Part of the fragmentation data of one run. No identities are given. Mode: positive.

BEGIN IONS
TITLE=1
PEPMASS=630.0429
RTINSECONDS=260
133.086 100
89.061 78
177.111 61
102.069 42
124.081 33
146.094 31
155.099 28
221.136 28
80.057 17
168.107 17
87.045 17
117.091 14
243.148 13
166.088 10
199.125 10
210.116 9
144.077 9
190.119 9
265.163 7
188.102 7
309.187 7
131.069 6
232.133 6
219.115 4
175.094 4
327.202 4
115.074 4
254.136 4
END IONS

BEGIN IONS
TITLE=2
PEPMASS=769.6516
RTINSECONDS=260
89.062 100
133.084 88
177.110 53
87.047 38
124.081 37
168.106 33
199.125 26
117.090 25
766.834 22
243.144 21
155.099 21
188.108 20
353.204 20
102.068 19
265.168 19
766.455 19
210.114 18
254.139 18
571.342 18
201.109 17
221.137 17
766.629 16
153.076 16
766.264 16
125.079 16
312.259 15
767.060 15
146.094 14
END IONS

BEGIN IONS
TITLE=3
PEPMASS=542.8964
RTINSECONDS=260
133.086 100
89.061 87
124.080 64
177.110 56
102.069 48
146.092 36
166.087 30
155.097 25
80.056 22
221.140 19
87.046 15
277.097 13
144.078 11
188.104 11
168.105 10
217.106 10
117.096 10
90.065 9
134.087 9
111.075 8
190.117 8
210.117 8
131.068 8
191.769 7
219.095 7
135.091 7
137.063 6
164.102 6
END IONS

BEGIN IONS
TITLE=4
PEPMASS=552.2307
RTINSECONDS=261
529.214 100
89.062 33
530.216 31
413.235 29
133.084 26
511.204 25
177.110 23
124.081 17
493.191 16
102.070 14
512.209 12
168.110 12
166.091 11
155.097 11
146.092 10
414.240 9
395.227 9
431.245 9
80.057 6
494.199 6
269.103 6
531.215 5
552.237 5
134.087 5
221.139 5
144.077 4
396.221 4
199.123 4
END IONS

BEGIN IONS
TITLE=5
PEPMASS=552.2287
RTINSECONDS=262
529.211 100
530.217 27
413.235 26
511.201 24
133.086 18
431.246 17
89.061 14
493.192 14
395.227 14
102.067 12
414.237 12
494.195 8
531.204 7
155.100 6
396.221 6
432.247 6
177.112 6
512.208 6
449.261 5
124.079 5
415.245 5
357.190 4
80.059 4
175.149 4
243.144 4
547.233 4
552.229 3
90.065 3
END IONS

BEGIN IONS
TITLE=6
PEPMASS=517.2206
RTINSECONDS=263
142.937 100
517.220 58
133.085 32
144.936 19
102.070 18
212.136 14
186.017 13
89.055 13
177.110 13
177.071 13
171.109 11
500.128 11
361.863 11
130.075 11
479.693 11
173.090 10
204.090 10
515.228 10
139.058 10
277.109 10
514.762 10
124.079 9
144.069 9
146.087 9
166.085 9
435.264 9
175.094 8
80.053 8
END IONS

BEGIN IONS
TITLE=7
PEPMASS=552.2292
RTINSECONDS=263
529.213 100
413.236 34
530.218 30
511.204 26
493.191 18
431.244 17
395.224 15
531.217 9
414.237 9
512.201 9
133.088 7
396.232 7
89.060 6
547.233 5
124.077 4
552.234 4
210.107 4
449.255 4
495.194 4
300.148 4
323.150 3
513.203 3
146.093 3
251.089 3
494.202 3
190.116 3
87.046 3
199.122 3
END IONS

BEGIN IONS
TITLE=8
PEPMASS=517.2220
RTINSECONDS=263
142.938 100
517.216 53
133.087 31
160.949 11
146.093 10
102.068 9
219.116 9
356.026 9
394.202 9
330.112 9
145.104 9
382.827 9
87.046 8
168.104 8
500.319 8
264.154 8
286.948 8
310.181 8
126.045 7
144.934 7
221.133 7
315.879 7
353.177 7
236.142 7
514.379 7
515.317 7
89.064 7
322.908 7
END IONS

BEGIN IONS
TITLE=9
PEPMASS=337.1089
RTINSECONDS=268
337.105 100
301.188 12
189.086 11
179.072 10
180.951 10
238.969 10
225.045 10
287.104 10
302.968 10
301.078 9
146.010 9
81.071 8
257.163 8
180.063 8
269.034 8
141.036 7
312.901 7
116.997 7
251.235 7
279.074 7
289.123 7
169.100 7
195.115 7
197.091 7
197.869 7
211.145 7
225.168 7
335.224 7
END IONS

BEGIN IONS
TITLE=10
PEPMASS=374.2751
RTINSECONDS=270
355.261 100
356.264 29
374.276 12
239.177 10
254.200 7
245.151 6
159.116 6
145.101 6
227.180 6
247.165 5
337.251 4
273.182 4
133.101 4
357.267 4
227.139 4
213.161 4
319.243 4
199.145 4
119.086 3
171.115 3
131.086 3
173.132 3
241.194 3
147.116 3
185.131 3
215.179 3
255.203 3
212.153 3
END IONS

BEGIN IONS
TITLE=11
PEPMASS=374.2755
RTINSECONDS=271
355.262 100
356.265 26
374.275 10
239.178 8
245.152 8
254.199 7
145.100 6
337.252 6
199.146 6
159.116 6
213.160 6
185.132 5
227.177 4
357.269 4
273.184 4
147.116 3
171.115 3
255.209 3
247.168 3
319.242 3
131.085 2
161.131 2
240.183 2
119.086 2
209.131 2
211.147 2
183.116 2
173.130 2
END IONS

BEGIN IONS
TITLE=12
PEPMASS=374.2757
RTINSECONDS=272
355.261 100
356.266 27
374.274 10
245.151 8
239.178 8
213.162 6
337.252 6
159.117 5
357.270 4
145.101 4
185.130 4
254.203 4
227.178 4
273.183 3
227.138 3
147.116 3
199.148 3
240.180 2
255.207 2
135.116 2
171.116 2
133.100 2
247.166 2
131.086 2
END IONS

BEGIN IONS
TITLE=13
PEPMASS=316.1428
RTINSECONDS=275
180.100 100
303.168 32
222.044 26
181.101 24
240.057 21
149.065 18
124.075 15
264.166 13
160.044 12
120.079 11
196.061 11
233.117 8
192.020 7
258.066 7
304.174 7
215.087 6
242.057 6
238.129 6
139.097 6
237.013 6
173.024 6
194.045 6
208.894 6
224.062 6
239.973 6
266.166 6
257.150 6
263.952 6
END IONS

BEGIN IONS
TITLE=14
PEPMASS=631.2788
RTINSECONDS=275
631.284 100
347.126 30
365.139 24
240.052 18
180.100 12
359.130 12
401.150 12
329.113 10
303.175 10
348.127 9
454.186 9
206.045 8
341.119 8
508.206 8
507.198 7
511.789 6
199.135 6
584.647 6
221.138 6
381.096 6
452.754 6
540.198 6
550.280 6
578.193 6
177.165 6
224.062 6
315.133 6
387.128 6
END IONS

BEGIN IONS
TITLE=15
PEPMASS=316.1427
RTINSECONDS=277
180.100 100
149.057 29
303.168 26
240.052 25
294.237 11
205.067 11
151.057 10
257.105 10
259.178 10
294.104 10
314.194 10
150.064 9
242.070 9
305.151 9
285.002 8
136.109 8
245.066 8
260.948 8
197.135 8
204.024 8
304.170 8
248.146 7
134.989 7
217.067 7
180.046 7
187.044 7
241.051 7
287.847 7
END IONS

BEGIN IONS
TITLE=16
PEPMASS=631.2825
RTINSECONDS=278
631.284 100
347.125 66
365.139 40
508.201 27
329.114 19
303.178 18
400.131 15
348.134 15
366.143 15
222.038 14
359.127 11
546.139 10
333.116 10
240.052 9
592.231 9
626.373 8
500.249 8
452.175 8
509.209 8
204.030 7
480.070 7
212.043 7
387.118 7
205.037 6
569.246 6
108.082 6
171.959 6
337.114 6
END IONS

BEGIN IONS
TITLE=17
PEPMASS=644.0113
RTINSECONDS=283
644.008 100
640.999 16
543.048 16
642.224 16
341.878 14
180.103 13
621.329 13
124.081 12
543.654 12
322.195 11
602.010 11
271.162 11
426.065 11
581.244 11
556.192 10
98.987 10
182.060 10
294.206 10
511.219 10
622.788 10
177.112 9
221.190 9
374.206 9
413.239 9
540.008 9
269.100 9
428.201 9
544.235 9
END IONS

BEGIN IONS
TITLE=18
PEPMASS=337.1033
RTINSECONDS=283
337.101 100
180.104 27
316.139 17
303.170 16
325.138 11
328.992 8
240.061 7
296.003 6
289.969 6
333.065 6
197.065 6
211.935 6
176.883 5
239.126 5
314.196 5
319.219 5
227.047 5
258.062 5
258.898 5
270.910 5
204.032 5
266.167 5
317.144 5
212.914 4
222.041 4
166.077 4
245.850 4
269.065 4
END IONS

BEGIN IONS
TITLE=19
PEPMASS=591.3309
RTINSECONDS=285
180.100 100
303.168 88
343.162 66
468.254 17
304.173 14
164.072 13
344.160 10
511.202 10
181.102 8
138.093 7
509.211 6
166.095 6
465.232 6
469.252 6
532.044 5
464.208 5
362.227 5
582.331 5
466.233 5
393.909 4
434.191 4
589.293 4
179.088 4
549.202 4
146.094 4
519.126 4
120.029 4
137.096 4
END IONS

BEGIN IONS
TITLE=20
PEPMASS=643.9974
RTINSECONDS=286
640.996 100
631.007 31
314.113 29
611.095 29
642.365 26
463.053 25
363.124 24
440.701 24
571.244 24
87.044 23
119.084 23
273.128 23
505.244 23
491.166 22
280.025 21
641.720 21
164.018 21
235.792 21
303.044 21
575.000 21
379.705 20
455.001 20
579.310 20
101.058 19
301.166 19
483.208 19
551.736 19
332.845 19
END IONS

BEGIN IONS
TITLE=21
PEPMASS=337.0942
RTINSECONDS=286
317.148 100
222.038 95
331.211 92
124.074 77
154.951 77
335.227 75
303.162 62
212.096 60
271.218 57
297.138 55
286.827 53
162.022 45
316.969 45
91.056 43
100.992 43
316.132 43
236.953 42
309.100 42
322.212 42
159.026 40
126.092 38
310.932 38
146.055 37
218.869 35
308.870 35
334.404 35
177.006 33
335.177 33
END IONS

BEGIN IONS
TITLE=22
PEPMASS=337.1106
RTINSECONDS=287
180.101 100
303.159 56
91.022 51
248.145 39
297.818 39
261.927 38
207.967 37
151.096 34
313.204 34
250.035 33
250.101 32
316.093 32
126.024 31
324.862 30
126.090 29
169.003 28
227.102 28
301.124 28
328.686 28
335.225 28
268.955 27
334.264 27
189.067 26
214.987 26
330.931 26
125.086 24
89.004 23
143.019 23
END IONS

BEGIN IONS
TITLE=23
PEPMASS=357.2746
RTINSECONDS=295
357.276 100
161.130 23
135.117 22
355.285 19
109.099 17
147.119 17
336.143 15
211.144 14
121.106 13
242.196 13
175.147 12
203.178 11
95.087 11
355.219 11
185.133 10
341.122 10
93.071 10
247.166 10
206.966 9
254.952 9
196.145 9
332.969 9
195.132 8
228.878 8
257.238 8
289.848 8
105.069 8
191.148 8
END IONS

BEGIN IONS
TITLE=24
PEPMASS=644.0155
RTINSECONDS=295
644.013 100
641.006 15
195.014 13
337.034 12
192.106 12
308.059 11
333.204 11
366.200 11
612.524 11
167.046 10
296.119 10
233.033 10
440.224 10
621.091 10
642.380 10
233.148 10
461.138 10
595.067 10
208.032 9
447.041 9
89.061 8
277.092 8
395.178 8
620.337 8
639.387 8
219.059 8
576.066 8
632.379 8
END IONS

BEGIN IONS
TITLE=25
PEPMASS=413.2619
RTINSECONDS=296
413.266 100
271.228 9
195.021 6
393.069 6
278.842 5
309.078 5
323.225 5
332.220 5
367.426 5
395.228 5
245.944 4
295.228 4
361.172 4
382.821 4
293.215 4
149.094 4
184.114 4
339.222 4
409.401 4
147.115 4
211.137 4
272.231 4
279.122 4
394.209 4
274.920 3
360.261 3
135.119 3
166.092 3
END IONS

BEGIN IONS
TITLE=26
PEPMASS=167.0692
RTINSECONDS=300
84.963 100
143.998 42
125.986 16
102.970 15
162.003 13
103.005 8
154.941 6
153.982 5
163.011 5
150.061 5
154.094 5
END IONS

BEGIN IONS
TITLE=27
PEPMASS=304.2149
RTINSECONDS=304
304.215 100
180.107 30
171.103 18
162.099 6
192.104 5
283.160 5
265.146 4
295.209 4
189.114 3
98.978 3
107.086 2
285.170 2
159.102 2
109.098 2
181.053 2
95.088 2
181.107 2
81.069 2
143.088 2
197.090 2
163.157 1
266.151 1
97.103 1
137.027 1
93.070 1
143.034 1
80.970 1
205.171 1
END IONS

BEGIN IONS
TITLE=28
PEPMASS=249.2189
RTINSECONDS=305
249.216 100
95.088 31
81.072 27
189.163 14
175.147 13
231.090 12
149.137 12
135.086 12
181.055 12
99.989 10
109.103 9
135.113 9
222.141 9
197.017 8
215.020 8
97.103 8
110.103 8
147.127 8
238.149 7
82.074 7
184.072 7
138.036 6
169.052 6
155.141 6
119.088 5
231.057 5
162.138 5
214.126 5
END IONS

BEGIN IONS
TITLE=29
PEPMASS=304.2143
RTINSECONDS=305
304.216 100
171.102 15
180.100 14
162.091 13
81.075 12
93.071 11
243.134 10
218.878 10
156.098 8
223.093 8
253.045 8
302.244 8
246.137 7
254.997 7
192.111 7
265.144 7
263.185 7
277.057 7
284.165 6
145.096 6
161.114 6
233.015 6
220.020 6
221.185 6
98.977 5
173.046 5
245.093 5
284.244 5
END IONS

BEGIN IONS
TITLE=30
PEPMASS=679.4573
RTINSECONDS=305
679.463 100
299.250 9
537.501 9
643.213 9
622.019 9
537.181 8
273.965 8
271.041 7
574.764 7
451.084 7
459.150 7
301.166 7
480.710 7
389.165 6
423.247 6
581.052 6
399.095 6
586.068 6
218.058 6
184.076 6
518.381 6
613.110 6
270.059 5
406.191 5
676.378 5
215.131 5
255.142 5
283.259 5
END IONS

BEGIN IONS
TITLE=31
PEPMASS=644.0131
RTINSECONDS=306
644.011 100
622.039 15
207.008 9
431.821 9
565.120 8
215.165 8
354.167 8
566.137 8
151.039 7
249.974 7
292.098 7
459.929 7
490.026 7
223.065 7
317.156 7
437.417 7
478.854 7
596.013 7
407.024 6
451.032 6
524.440 6
582.792 6
622.396 6
640.976 6
213.970 6
466.366 6
238.989 6
329.064 6
END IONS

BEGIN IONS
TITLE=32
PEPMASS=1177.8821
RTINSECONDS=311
357.278 100
785.593 31
358.282 30
786.596 11
375.287 7
359.281 5
787.595 3
275.201 3
181.121 2
END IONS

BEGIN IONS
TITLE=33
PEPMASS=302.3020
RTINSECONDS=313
302.305 100
267.708 7
284.291 7
167.002 6
260.121 6
258.887 5
218.959 5
88.074 5
235.161 5
260.928 5
282.163 5
193.008 4
248.953 4
226.986 4
176.896 4
244.867 3
133.055 3
219.009 3
300.296 3
END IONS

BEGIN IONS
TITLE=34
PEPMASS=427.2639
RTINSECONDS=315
285.244 100
286.240 26
408.252 15
254.249 12
278.098 11
366.222 10
272.069 10
425.226 10
115.073 9
124.019 9
389.223 9
140.064 9
390.961 9
285.184 9
165.088 8
195.138 8
95.087 8
380.181 8
337.103 8
384.241 8
407.310 8
410.109 7
204.894 7
333.146 7
343.261 6
411.296 6
85.102 6
141.131 6
END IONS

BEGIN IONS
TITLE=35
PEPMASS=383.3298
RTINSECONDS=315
383.332 100
127.114 22
201.161 18
203.180 18
365.316 17
105.071 15
217.195 15
381.233 14
177.163 13
189.162 13
313.213 13
372.011 13
331.207 12
95.084 12
147.113 11
257.224 11
350.666 11
361.026 11
366.328 10
373.724 9
149.139 9
161.130 9
184.075 9
173.139 9
176.152 8
254.126 8
265.948 8
277.061 8
END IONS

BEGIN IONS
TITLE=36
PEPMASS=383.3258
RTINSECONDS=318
383.331 100
109.104 19
381.246 13
257.221 12
97.102 11
285.944 11
149.134 9
365.321 9
215.175 9
302.140 9
274.018 9
278.785 8
261.227 8
224.131 8
95.081 7
146.099 7
349.376 7
381.320 7
111.117 7
177.167 7
136.995 6
189.160 6
217.193 6
324.990 6
326.150 6
82.072 6
107.090 6
135.088 6
END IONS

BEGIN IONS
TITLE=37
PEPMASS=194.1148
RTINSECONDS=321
194.115 100
135.046 33
134.071 12
133.874 10
177.088 9
133.069 9
116.986 7
140.949 7
97.992 7
154.046 7
170.061 7
176.083 7
96.937 6
74.935 5
END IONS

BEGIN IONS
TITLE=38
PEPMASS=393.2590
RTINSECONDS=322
393.259 100
353.165 14
285.986 12
372.784 12
354.171 11
239.235 11
79.058 11
352.033 10
369.991 9
133.067 8
190.964 8
331.209 8
148.120 8
157.133 8
361.095 8
391.270 8
245.122 8
297.177 7
297.986 7
348.998 7
373.971 7
286.958 7
298.948 7
318.034 7
353.940 7
358.942 7
206.897 7
308.228 7
END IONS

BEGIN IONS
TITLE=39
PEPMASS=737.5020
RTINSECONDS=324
737.504 100
505.712 3
467.173 2
495.390 2
610.370 2
133.092 2
184.071 2
687.669 2
621.369 2
215.171 2
342.117 2
522.260 2
257.044 2
528.227 2
692.812 2
192.078 2
345.122 2
639.001 2
656.078 2
734.629 2
271.156 1
360.139 1
374.115 1
657.630 1
175.131 1
226.918 1
317.179 1
413.018 1
END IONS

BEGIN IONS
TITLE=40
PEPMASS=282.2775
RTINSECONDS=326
282.276 100
252.264 23
111.118 16
264.272 13
165.120 13
79.055 11
95.090 10
141.128 10
249.113 10
151.145 9
193.195 9
109.103 8
93.069 8
231.203 8
232.919 8
249.016 8
267.231 8
161.130 7
136.931 7
247.243 7
253.227 7
263.241 7
89.058 6
91.052 6
264.238 6
265.258 6
83.087 6
221.155 6
END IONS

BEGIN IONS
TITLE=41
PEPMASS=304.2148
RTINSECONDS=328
304.214 100
214.122 44
171.102 18
180.107 14
111.021 12
192.109 10
302.297 10
98.976 9
265.143 8
143.001 7
124.031 6
99.022 5
295.704 4
285.295 4
161.008 4
81.072 4
247.141 4
253.211 4
267.237 3
215.099 3
150.078 3
256.959 3
133.041 3
153.010 3
215.118 3
133.024 3
162.100 3
179.093 3
END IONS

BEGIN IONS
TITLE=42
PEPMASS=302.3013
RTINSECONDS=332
282.278 100
302.301 70
284.294 45
283.285 35
252.264 19
81.074 16
282.214 8
254.289 8
285.291 8
300.287 7
264.267 6
260.937 6
284.261 6
95.084 5
109.096 5
147.052 5
253.272 5
204.040 5
79.058 5
268.055 5
131.085 4
181.021 4
282.124 4
97.103 4
212.911 4
223.087 4
268.271 4
161.126 4
END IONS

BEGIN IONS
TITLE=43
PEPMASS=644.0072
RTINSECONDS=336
644.009 100
232.118 15
214.104 15
580.302 13
642.383 13
557.285 13
123.049 11
616.323 11
154.927 10
314.063 10
314.276 10
109.099 10
216.914 10
614.485 10
127.040 9
416.033 9
589.107 9
460.463 9
484.208 9
180.957 8
583.721 8
640.945 8
173.025 8
395.160 8
452.343 8
491.958 8
558.303 8
642.339 8
END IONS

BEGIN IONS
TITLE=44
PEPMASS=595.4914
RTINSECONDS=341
309.238 100
310.241 17
306.230 15
449.356 15
449.858 11
306.733 8
450.362 4
172.111 3
181.116 3
307.234 2
END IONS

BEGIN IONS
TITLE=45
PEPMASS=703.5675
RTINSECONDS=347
184.072 100
703.572 27
644.020 9
185.076 8
643.943 7
86.094 6
566.619 5
658.998 4
425.943 4
254.987 4
436.155 4
601.987 4
196.135 4
560.547 4
602.032 4
614.879 4
328.107 3
557.861 3
104.109 3
583.373 3
585.907 3
637.999 3
244.947 3
411.690 3
662.339 3
701.520 3
413.835 3
544.529 3
END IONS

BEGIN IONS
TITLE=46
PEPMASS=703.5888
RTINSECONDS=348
184.071 100
703.578 25
644.007 11
185.072 6
201.969 5
195.096 4
446.739 4
473.767 4
685.436 4
261.110 4
301.035 4
161.962 4
418.140 4
564.241 4
339.292 4
146.015 3
683.981 3
125.003 3
419.137 3
468.148 3
691.090 3
409.044 3
496.808 3
543.177 3
568.928 3
595.108 3
612.202 3
577.184 3
END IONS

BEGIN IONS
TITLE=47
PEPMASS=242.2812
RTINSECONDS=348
242.283 100
177.970 10
200.123 9
197.143 8
86.101 7
107.085 7
176.955 6
223.206 6
122.101 6
199.142 5
END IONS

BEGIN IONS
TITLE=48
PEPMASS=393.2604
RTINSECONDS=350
393.261 100
349.007 6
123.022 6
306.981 5
360.017 5
340.000 4
372.223 4
245.938 4
376.970 4
162.081 4
334.032 4
353.179 4
368.214 4
369.175 4
152.143 3
250.931 3
329.203 3
340.166 3
376.252 3
285.980 3
312.278 3
371.265 3
167.036 3
223.160 3
391.247 3
201.028 3
212.980 3
374.309 3
END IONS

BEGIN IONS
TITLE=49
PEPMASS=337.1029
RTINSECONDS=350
337.104 100
199.028 10
99.991 10
299.156 9
134.070 8
130.932 8
316.662 8
319.186 8
208.924 8
201.022 7
301.941 7
310.160 7
187.041 7
317.185 7
335.219 6
194.119 6
284.987 5
124.072 5
279.281 5
317.231 5
331.219 5
335.314 5
179.063 4
END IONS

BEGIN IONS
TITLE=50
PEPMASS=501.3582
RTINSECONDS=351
501.354 100
437.202 16
499.335 13
451.540 9
498.257 9
474.192 9
366.325 7
211.161 7
370.179 7
476.285 7
287.098 6
499.273 6
126.089 6
220.945 6
107.088 6
377.204 6
416.503 6
394.832 6
455.956 6
495.284 6
498.404 6
259.120 6
327.143 6
409.127 6
426.170 6
431.796 6
124.939 5
193.071 5
END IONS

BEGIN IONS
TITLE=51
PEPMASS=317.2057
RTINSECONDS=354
317.201 100
149.060 36
298.304 19
204.791 13
172.954 8
304.193 8
99.124 7
265.138 7
169.024 7
263.134 7
273.225 7
295.699 7
204.934 6
88.034 6
299.309 6
138.136 6
257.168 6
263.230 6
303.673 6
117.072 6
297.296 6
173.133 5
138.074 5
267.143 5
279.196 5
315.309 5
313.203 5
END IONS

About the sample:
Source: Homo sapiens
MS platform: impact
Study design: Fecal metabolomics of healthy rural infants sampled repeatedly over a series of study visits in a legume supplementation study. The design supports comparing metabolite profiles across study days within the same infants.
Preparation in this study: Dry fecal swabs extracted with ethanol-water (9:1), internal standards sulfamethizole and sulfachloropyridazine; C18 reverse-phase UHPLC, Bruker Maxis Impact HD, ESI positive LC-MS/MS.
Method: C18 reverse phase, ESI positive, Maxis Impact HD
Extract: ethanol-water (9:1)
Material: feces
Time: day 18
Clinical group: healthy
Data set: Malawi Legume Study
Accession: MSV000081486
